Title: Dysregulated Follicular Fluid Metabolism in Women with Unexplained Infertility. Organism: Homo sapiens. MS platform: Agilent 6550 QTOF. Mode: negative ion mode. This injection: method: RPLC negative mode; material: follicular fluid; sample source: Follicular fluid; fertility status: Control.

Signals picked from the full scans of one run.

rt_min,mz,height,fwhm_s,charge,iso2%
4.17,203.8341,3.9e2,18,-,-
4.19,242.0729,1.3e3,41,-,-
4.19,353.1466,1.1e3,15,-,-
4.19,304.9768,8.9e2,13,-,-
4.19,434.9826,7.1e2,23,-,-
4.19,285.1285,5.1e2,10,-,-
4.19,110.8995,5.0e2,17,-,-
4.19,192.9276,4.5e2,53,-,-
4.19,262.8485,4.2e2,28,-,-
4.19,121.0258,4.0e2,30,-,-
4.19,181.8908,3.3e2,20,-,-
4.23,174.8333,3.1e3,200,1,-
4.23,248.9855,8.9e2,28,-,-
4.23,143.8622,8.0e2,28,-,-
4.23,183.0981,7.4e2,55,-,-
4.23,253.1039,4.9e2,17,-,-
4.23,450.9945,4.1e2,21,-,-
4.26,376.0797,1.8e3,18,-,-
4.26,209.0857,1.7e3,20,-,-
4.26,179.0659,1.4e3,33,-,-
4.26,286.9947,1.2e3,20,-,-
4.26,375.0854,1.0e3,16,-,-
4.26,432.0378,8.9e2,25,-,-
4.26,256.8158,8.1e2,88,-,-
4.26,340.9902,7.8e2,27,-,-
4.26,215.0270,6.3e2,21,-,-
4.26,197.0009,6.2e2,10,-,-
4.26,354.9903,6.2e2,11,-,-
4.26,194.9012,6.1e2,42,-,-
4.26,334.9851,5.0e2,22,-,-
4.26,201.1077,4.9e2,18,-,-
4.26,214.1383,4.7e2,14,-,-
4.26,473.1388,4.5e2,33,-,-
4.26,143.1038,3.9e2,7,-,-
4.30,159.8513,1.0e3,27,-,-
4.30,173.1136,9.1e2,10,-,-
4.30,300.9920,8.6e2,52,-,-
4.30,503.1778,7.1e2,13,-,-
4.30,356.9966,7.0e2,12,-,-
4.30,426.0194,5.3e2,22,-,-
